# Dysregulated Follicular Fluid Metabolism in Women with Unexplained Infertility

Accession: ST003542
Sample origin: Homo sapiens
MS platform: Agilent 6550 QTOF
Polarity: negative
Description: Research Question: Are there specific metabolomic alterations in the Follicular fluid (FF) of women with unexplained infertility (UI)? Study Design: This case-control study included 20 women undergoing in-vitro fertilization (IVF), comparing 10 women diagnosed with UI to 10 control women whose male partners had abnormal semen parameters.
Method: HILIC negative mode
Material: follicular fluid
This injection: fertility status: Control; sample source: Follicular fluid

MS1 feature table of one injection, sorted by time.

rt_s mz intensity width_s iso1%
46 216.9857 7.0e2 6 -
46 640.9951 6.9e2 15 -
46 495.0018 6.3e2 16 -
46 974.0327 6.3e2 26 -
47 893.0080 8.8e2 13 -
47 732.9999 8.0e2 28 -
47 432.9907 7.7e2 20 -
47 753.0173 7.6e2 27 -
47 417.0638 6.7e2 9 -
47 171.8270 6.6e2 15 -
47 605.0062 6.6e2 15 -
47 994.0380 6.4e2 13 -
47 666.0335 6.0e2 9 -
48 673.0037 7.9e2 12 -
48 234.9161 6.8e2 13 -
48 492.9998 5.9e2 6 -
49 799.0238 8.5e2 11 -
49 401.1242 8.0e2 14 -
49 789.0065 8.0e2 22 -
49 372.0320 7.3e2 13 -
49 930.0225 5.8e2 11 -
50 715.0019 8.7e2 18 -
50 839.0219 8.2e2 11 -
50 561.0032 8.2e2 30 -
50 843.0171 7.7e2 44 -
50 615.0013 6.8e2 36 -
50 332.9914 6.6e2 9 -
52 253.0148 1.2e3 21 -
52 645.0017 7.8e2 25 -
52 504.9937 7.7e2 28 -
52 846.0219 5.7e2 10 -
57 931.0301 8.8e2 16 -
57 639.0042 8.7e2 39 -
57 210.8374 7.3e2 46 -
59 631.4844 1.6e3 24 -
59 711.0017 9.5e2 44 -
59 703.0066 9.1e2 16 -
59 118.0263 8.7e2 22 -
59 603.0099 7.8e2 18 -
62 739.0062 9.4e2 60 -
62 590.9993 7.4e2 29 -
62 613.0027 7.2e2 17 -
66 604.9964 7.2e2 22 -
71 741.0115 9.3e2 45 -
74 862.5131 1.9e3 14 58
74 891.0212 1.2e3 55 -
74 937.0268 1.1e3 40 -
74 883.0197 1.1e3 76 -
74 895.0221 1.1e3 77 -
78 718.5246 1.8e3 14 -
78 683.0136 1.2e3 51 -
78 851.0233 1.1e3 28 -
78 933.0265 1.0e3 46 -
78 775.0084 9.5e2 50 -
81 892.4586 1.4e3 36 -
81 383.3453 1.3e3 20 -
81 963.0270 1.3e3 51 -
81 901.4871 1.3e3 31 -
81 918.4819 1.3e3 23 -
81 779.0151 1.2e3 54 -
81 907.0259 1.2e3 37 -
81 997.0232 1.2e3 58 -
81 999.0334 1.2e3 58 -
81 809.0179 1.2e3 61 -
81 947.0258 1.1e3 36 -
81 787.0154 1.1e3 49 -
81 917.0212 1.1e3 87 -
81 941.0180 1.1e3 78 -
81 791.0131 1.1e3 63 -
81 991.0348 1.0e3 37 -
81 975.0285 1.0e3 40 -
85 957.0234 1.4e3 69 -
85 953.0319 1.3e3 28 -
85 745.0095 1.3e3 82 -
85 853.0214 1.2e3 37 -
85 987.0264 1.2e3 69 -
85 199.8003 1.2e3 51 -
85 841.0167 1.2e3 77 -
85 871.0225 1.2e3 49 -
85 887.0208 1.2e3 77 -
85 969.0261 1.2e3 20 -
85 889.0232 1.1e3 66 -
85 827.0184 1.1e3 62 -
85 773.0154 1.1e3 90 -
85 885.0181 1.1e3 58 -
85 867.0233 1.1e3 16 -
85 837.0163 1.0e3 80 -
85 789.0171 1.0e3 50 -
85 697.0104 9.8e2 32 -
85 665.0124 9.8e2 32 -
85 783.0151 9.3e2 87 -
91 871.6294 1.8e3 29 -
91 873.6447 1.7e3 36 -
91 493.3244 1.6e3 17 -
91 813.5597 1.5e3 26 -
91 859.0211 1.3e3 98 -
91 737.0106 1.1e3 50 -
94 714.5509 2.0e3 32 -
94 801.5987 1.7e3 36 -
99 863.6399 1.7e3 80 -
